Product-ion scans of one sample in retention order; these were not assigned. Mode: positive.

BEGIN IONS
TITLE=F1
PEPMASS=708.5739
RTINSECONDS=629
184.0740 1
189.0177 1
210.9977 82
212.0014 7
229.0097 3
234.8597 1
377.0242 2
480.3721 1
706.5643 6
708.5786 100
END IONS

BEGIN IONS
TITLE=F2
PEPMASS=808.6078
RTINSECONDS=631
105.0692 1
118.0509 1
133.0858 1
144.1033 1
184.0735 8
210.9973 2
232.9815 1
310.9244 1
399.0060 2
504.3683 2
522.3810 2
703.5299 1
806.5945 9
808.6100 100
END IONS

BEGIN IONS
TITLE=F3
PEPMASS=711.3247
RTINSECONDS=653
109.1014 15
161.1325 1
173.0213 2
203.1428 5
210.9981 53
212.0011 8
221.1539 11
222.1565 2
229.0086 2
231.1022 10
232.1055 3
273.1126 2
313.1806 4
351.1938 4
352.1650 4
353.1731 3
395.1835 100
396.1869 22
413.1944 6
414.1973 2
455.2042 16
456.2083 4
END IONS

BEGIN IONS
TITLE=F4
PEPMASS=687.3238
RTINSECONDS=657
89.0601 2
109.1011 14
173.0205 4
175.1491 1
177.1274 2
189.0158 18
190.0192 2
203.1431 5
221.1536 8
231.1021 6
232.1054 2
243.1350 2
313.1789 4
351.1944 5
352.1647 5
353.1723 5
395.1835 100
396.1866 20
397.1899 2
413.1944 6
455.2044 12
456.2085 3
END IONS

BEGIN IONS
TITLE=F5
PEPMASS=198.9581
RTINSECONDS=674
46.9952 8
57.0698 3
61.0108 95
63.0267 3
71.0491 4
73.0280 7
106.9489 81
108.9470 100
118.0441 3
134.9428 2
136.9428 2
154.9531 4
156.9494 7
158.1896 1
183.9369 6
185.9334 1
196.9620 25
198.9606 36
END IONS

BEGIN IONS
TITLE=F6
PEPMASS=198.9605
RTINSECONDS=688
45.9882 2
46.9952 4
57.0710 1
61.0107 100
73.0284 7
95.0843 1
103.0210 11
106.9491 79
108.9471 100
109.9501 1
118.0443 4
134.9443 3
154.9521 5
156.9508 8
158.1530 3
181.9391 5
183.9370 5
196.9628 21
198.9611 46
END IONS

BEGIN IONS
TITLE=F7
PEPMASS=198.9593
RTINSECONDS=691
46.9954 5
57.0696 2
61.0109 100
62.0185 56
63.0269 2
71.0500 1
73.0283 7
75.0259 2
103.0208 9
106.9491 79
108.9470 93
118.0437 2
136.9412 2
156.9514 6
183.9369 7
196.9632 23
198.9605 38
END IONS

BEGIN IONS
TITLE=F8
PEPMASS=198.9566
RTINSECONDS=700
46.9951 4
57.0697 2
61.0107 87
63.0261 3
64.0146 3
71.0495 4
73.0287 6
75.0266 2
76.0337 1
103.0213 8
106.9491 83
108.9470 100
118.0452 2
136.9412 1
140.9171 1
152.9547 1
154.9518 5
155.9546 1
156.9506 8
158.1885 1
196.9627 28
198.9604 38
END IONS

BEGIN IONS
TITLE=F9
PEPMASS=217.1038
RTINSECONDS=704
61.0112 7
63.0267 4
75.0559 2
93.0721 3
106.9497 3
125.0147 5
134.9488 4
156.9494 9
173.9746 2
174.8411 14
200.9967 8
215.1255 17
217.1053 100
END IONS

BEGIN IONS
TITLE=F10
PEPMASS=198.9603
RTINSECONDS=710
45.9880 2
46.9957 3
61.0108 90
62.0186 59
64.0143 2
71.0495 3
73.0281 4
75.0261 1
92.9336 2
103.0215 7
106.9490 74
108.9470 100
109.9518 2
118.0441 2
134.9435 2
136.9413 2
154.9527 6
156.9493 7
196.9629 24
198.9610 34
END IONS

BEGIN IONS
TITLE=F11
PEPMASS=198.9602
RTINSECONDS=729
46.9954 5
61.0108 84
62.0185 57
63.0266 1
71.0491 2
73.0284 6
75.0260 2
103.0215 7
106.9490 75
108.9471 100
118.0436 2
134.9429 2
136.9418 2
154.9532 5
156.9496 8
196.9632 21
198.9608 35
END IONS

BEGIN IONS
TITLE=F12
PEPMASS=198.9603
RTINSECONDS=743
46.9955 5
61.0108 100
64.0147 3
71.0496 2
73.0281 6
103.0216 8
106.9492 74
108.9470 92
109.9502 1
118.0452 2
136.9416 2
154.9528 4
156.9501 7
196.9629 20
198.9610 38
END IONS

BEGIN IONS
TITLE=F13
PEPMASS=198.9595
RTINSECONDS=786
45.9879 1
46.9951 6
61.0108 100
62.0185 56
63.0226 3
64.0147 3
71.0489 3
73.0276 5
75.0264 2
91.0543 1
103.0213 9
106.9490 77
108.9469 94
109.9503 2
118.0441 3
136.9414 2
154.9527 6
156.9503 8
181.9397 3
183.9376 4
196.9633 23
198.9610 38
END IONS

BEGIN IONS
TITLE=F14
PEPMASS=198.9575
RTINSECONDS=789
46.9957 4
61.0108 90
62.0186 54
63.0062 3
64.0144 4
73.0284 6
75.0269 2
103.0214 8
106.9493 82
108.9470 100
109.9506 2
136.9409 2
154.9523 7
156.9501 5
183.9378 3
196.9630 23
198.9610 38
END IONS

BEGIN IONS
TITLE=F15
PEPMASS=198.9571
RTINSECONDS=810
45.9874 1
46.9956 4
57.0700 1
61.0107 97
63.0062 4
64.0136 4
71.0492 4
73.0289 5
75.0260 2
103.0217 5
106.9491 77
108.9471 100
118.0447 3
136.9423 2
154.9522 6
156.9504 8
181.9388 2
196.9629 22
198.9609 38
END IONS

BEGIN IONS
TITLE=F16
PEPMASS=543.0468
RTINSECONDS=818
45.0344 4
62.9817 6
89.0596 14
107.0694 1
119.0521 2
133.0853 13
134.0887 1
177.1121 4
196.9631 2
198.9599 2
210.9975 100
212.0003 9
229.0084 4
232.8619 1
283.1737 1
327.2004 3
END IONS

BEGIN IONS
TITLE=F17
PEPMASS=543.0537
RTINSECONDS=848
45.0337 3
62.9817 6
89.0596 13
119.0521 1
133.0859 12
177.1123 4
196.9630 2
198.9603 1
210.9978 100
212.0008 8
213.0031 1
229.0082 4
234.8609 2
327.1999 2
END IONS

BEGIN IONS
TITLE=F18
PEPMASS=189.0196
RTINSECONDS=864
64.9282 2
93.0341 2
105.9541 3
121.0282 18
123.9650 7
133.9592 3
144.9848 1
149.0236 100
150.0272 9
167.0341 10
187.2252 3
END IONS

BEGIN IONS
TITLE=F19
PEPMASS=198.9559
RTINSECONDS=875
45.9876 2
46.9953 6
61.0108 94
63.0068 4
71.0495 4
73.0286 5
103.0210 8
106.9492 78
108.9471 100
109.9504 2
118.0441 4
136.9417 2
154.9528 5
156.9505 5
183.9370 3
196.9632 22
END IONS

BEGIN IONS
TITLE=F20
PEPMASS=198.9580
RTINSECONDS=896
46.9955 6
61.0108 94
71.0487 3
73.0287 4
75.0258 1
91.0538 1
103.0207 6
106.9491 71
108.9470 100
118.0440 2
136.9411 1
138.9216 1
154.9525 5
156.9499 7
183.9368 4
196.9632 24
198.9604 35
END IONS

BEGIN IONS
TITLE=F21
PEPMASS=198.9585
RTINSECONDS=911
46.9952 5
61.0108 98
71.0491 3
73.0282 5
75.0261 2
103.0208 7
106.9490 74
108.9471 100
109.9502 1
118.0438 2
136.9402 1
154.9518 4
156.9500 8
196.9629 21
198.9608 35
END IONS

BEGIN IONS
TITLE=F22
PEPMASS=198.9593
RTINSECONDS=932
46.9954 5
57.0697 1
61.0108 86
62.0187 62
63.0065 4
64.0144 2
71.0491 2
73.0284 6
94.9314 1
103.0214 5
106.9492 75
107.9531 2
108.9471 100
109.9505 2
118.0446 1
134.9440 2
136.9413 3
154.9527 5
156.9504 6
181.9401 3
196.9634 21
198.9610 34
END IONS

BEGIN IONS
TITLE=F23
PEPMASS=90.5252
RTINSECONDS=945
50.0160 10
54.0463 47
63.0231 100
END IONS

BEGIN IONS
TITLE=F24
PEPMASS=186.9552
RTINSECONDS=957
56.9646 3
65.0389 2
84.9595 8
93.9889 3
102.9942 9
111.9996 12
116.0124 4
116.9719 2
121.0288 15
121.9659 2
126.9702 2
130.0100 32
131.9748 3
139.0157 62
140.0178 2
142.0191 3
142.9668 4
148.0184 3
149.0235 100
151.0247 2
165.9824 4
167.0343 6
END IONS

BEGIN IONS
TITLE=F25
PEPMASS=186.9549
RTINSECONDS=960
55.9347 4
84.9598 17
92.0260 4
93.9889 3
102.9944 13
107.0079 3
111.9993 12
114.9717 4
116.0120 5
121.0052 18
121.9662 3
130.0101 38
131.9750 5
137.9864 4
139.0154 89
142.9667 3
148.0193 4
149.0232 100
151.0253 5
162.0078 3
165.9824 9
167.0346 7
END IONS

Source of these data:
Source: Taonia atomaria
Instrument: LCMS-qTOF
Preparation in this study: Algal surface extracted for 5 seconds with methanol; analysed by LC-qTOF mass spectrometry.
Study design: Surface metabolites of the brown alga Taonia atomaria were extracted by a brief methanol rinse and profiled by LC-MS as part of the COHESION project.
Run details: material: algal surface extract; extract: methanol, 5 s surface rinse
Study: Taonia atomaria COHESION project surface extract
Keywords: Seaweed, Surface, Brown algae, Surface metabolites
Repository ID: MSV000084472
